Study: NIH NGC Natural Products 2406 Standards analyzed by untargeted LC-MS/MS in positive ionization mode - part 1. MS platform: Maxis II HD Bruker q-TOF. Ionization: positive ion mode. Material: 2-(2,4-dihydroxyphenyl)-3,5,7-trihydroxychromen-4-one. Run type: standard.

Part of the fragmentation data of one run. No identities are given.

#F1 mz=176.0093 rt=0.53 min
95.0100   100, 116.0077   66, 125.0106   45, 104.0129   39
86.0043   28, 77.9882   19, 96.0001   12, 118.9459   10
146.0034   10, 117.9861   9

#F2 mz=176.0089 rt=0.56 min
95.0092   100, 86.0037   24, 116.0068   24, 104.0138   22
86.9933   13, 116.9954   9, 96.0063   7, 109.0277   7
99.0058   5, 118.9933   5

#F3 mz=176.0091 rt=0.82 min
95.0081   100, 116.0061   71, 86.0037   62, 104.0130   58
125.0096   37, 96.0081   14, 146.0081   13, 98.9886   10
86.9061   9, 109.9840   9

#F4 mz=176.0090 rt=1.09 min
95.0096   100, 104.0153   33, 125.0117   21, 86.0019   20
116.0052   17, 77.9957   14, 78.9927   13, 99.0046   12
69.9762   9, 76.9963   9

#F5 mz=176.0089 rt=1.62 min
95.0101   100, 86.0026   30, 104.0146   29, 125.0123   10
108.9968   10, 96.0055   9, 130.0233   7, 116.0044   5
88.0010   5, 79.0176   5

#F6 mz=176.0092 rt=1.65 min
95.0089   100, 104.0126   42, 86.0050   28, 146.0054   19
125.0120   14, 147.0055   10, 95.9951   10, 116.0015   9
87.0100   7, 139.9993   7

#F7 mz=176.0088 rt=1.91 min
95.0090   100, 104.0153   50, 116.0058   45, 86.0024   35
125.0115   19, 146.0068   15, 96.0030   14, 77.0017   6
86.9913   6, 118.9943   5

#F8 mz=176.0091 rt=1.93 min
95.0089   100, 104.0140   42, 116.0054   36, 86.9936   20
146.0069   18, 86.0006   11, 107.0011   10, 125.0081   7
94.9293   6, 107.9904   4

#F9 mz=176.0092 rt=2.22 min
95.0098   100, 86.9929   38, 86.0042   34, 125.0113   26
146.0086   24, 116.0069   20, 109.9866   11, 76.9970   10
95.9989   8, 79.0216   7

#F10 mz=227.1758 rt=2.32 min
195.1496   100, 94.0638   28, 95.0759   19, 177.1342   18
136.0983   15, 178.1415   15, 147.0992   13, 163.1198   13
227.1793   10, 96.0808   8

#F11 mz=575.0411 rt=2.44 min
437.0187   100, 395.0290   96, 455.0330   89, 377.0204   52
321.0279   24, 359.0073   20, 497.0333   17, 339.0385   15
219.0228   14, 349.0231   13

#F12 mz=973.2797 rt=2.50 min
336.1229   100, 337.1260   18, 321.0980   14, 320.0924   5
292.0960   4

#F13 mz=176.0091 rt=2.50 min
95.0094   100, 116.0046   57, 104.0144   50, 85.9992   32
86.9878   21, 125.0100   17, 109.9882   13, 146.0074   11
97.9949   11, 95.9984   11

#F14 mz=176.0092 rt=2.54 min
95.0089   100, 86.0020   57, 104.0137   50, 116.0045   34
146.0072   20, 96.0029   15, 125.0073   12, 76.9981   9
95.1254   6, 94.9396   6

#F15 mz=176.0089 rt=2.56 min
95.0089   100, 104.0133   72, 116.0046   29, 86.0008   24
86.9933   23, 146.0078   15, 105.0120   14, 125.0110   11
96.0053   8, 77.9859   4

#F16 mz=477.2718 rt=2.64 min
150.0914   100, 151.0973   27, 174.0892   25, 86.0956   25
121.0688   25, 261.1160   23, 206.1193   23, 159.1125   21
132.0873   21, 279.1371   21

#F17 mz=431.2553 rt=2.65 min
431.2584   100, 223.0721   18, 179.0836   12, 224.0791   7
343.6669   7, 350.1708   7, 188.1536   6, 221.1041   6
309.1596   5, 140.9991   5

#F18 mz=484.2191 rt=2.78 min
407.1710   100, 123.0437   51, 163.0745   24, 347.1509   20
408.1747   16, 149.0591   13, 285.1328   12, 201.0935   10
189.0904   9, 175.0744   8

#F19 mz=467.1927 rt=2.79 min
123.0435   100, 163.0745   41, 407.1711   32, 149.0589   30
347.1507   21, 145.0636   15, 189.0911   12, 251.1036   12
115.0549   11, 285.1380   11

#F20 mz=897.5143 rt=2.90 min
367.2273   100, 531.2948   54, 368.2314   22, 349.2148   15
532.2981   13, 253.1941   9, 131.0849   8, 157.1012   5
159.1175   4

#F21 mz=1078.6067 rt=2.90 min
531.2967   100, 532.2997   30, 367.2270   11, 349.2151   7
533.3008   4

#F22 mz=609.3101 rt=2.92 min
531.2963   100, 532.3005   19, 367.2296   12, 85.0271   9
349.2161   9, 513.2814   7, 79.0203   6, 129.0533   4
253.1885   4, 199.1501   4

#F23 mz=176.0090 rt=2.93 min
95.0084   100, 104.0141   65, 116.0063   60, 86.0022   28
95.9993   17, 146.0079   17, 125.0161   10, 104.9566   8
152.9899   7, 97.0054   6

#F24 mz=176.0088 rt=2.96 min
95.0097   100, 104.0137   98, 116.0041   42, 86.0017   24
86.9920   15, 95.9982   15, 76.9970   13, 77.9904   10
125.0146   8, 89.9978   6

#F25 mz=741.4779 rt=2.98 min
353.2125   100, 371.2237   74, 189.1648   18, 354.2019   18
335.1983   17, 109.0616   16, 325.1747   15, 231.1268   14
269.1202   13, 79.0035   12

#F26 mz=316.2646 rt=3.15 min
298.2520   100, 316.2628   82, 91.0532   25, 299.2556   19
96.0800   9, 117.0711   8, 148.1115   7, 168.1794   7
86.0627   7, 146.0961   6

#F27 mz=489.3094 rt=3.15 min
150.0902   100, 263.1353   31, 263.1763   21, 376.2201   20
235.1453   14, 291.1681   13, 95.0869   10, 404.2514   9
86.0957   8, 386.2523   7

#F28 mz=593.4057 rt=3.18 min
109.1002   100, 137.1320   71, 261.1824   61, 113.0583   45
148.1240   44, 135.1163   28, 133.1002   25, 147.1157   22
107.0845   21, 121.1009   17

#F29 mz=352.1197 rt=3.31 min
174.0561   100, 334.1126   40, 146.0609   30, 352.1225   21
147.0463   15, 175.0595   8, 147.0754   5

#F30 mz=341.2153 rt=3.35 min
79.0215   100, 95.0862   59, 133.1016   52, 105.0692   50
147.1162   32, 119.0893   21, 137.1353   20, 159.1165   19
107.0859   19, 109.1025   13
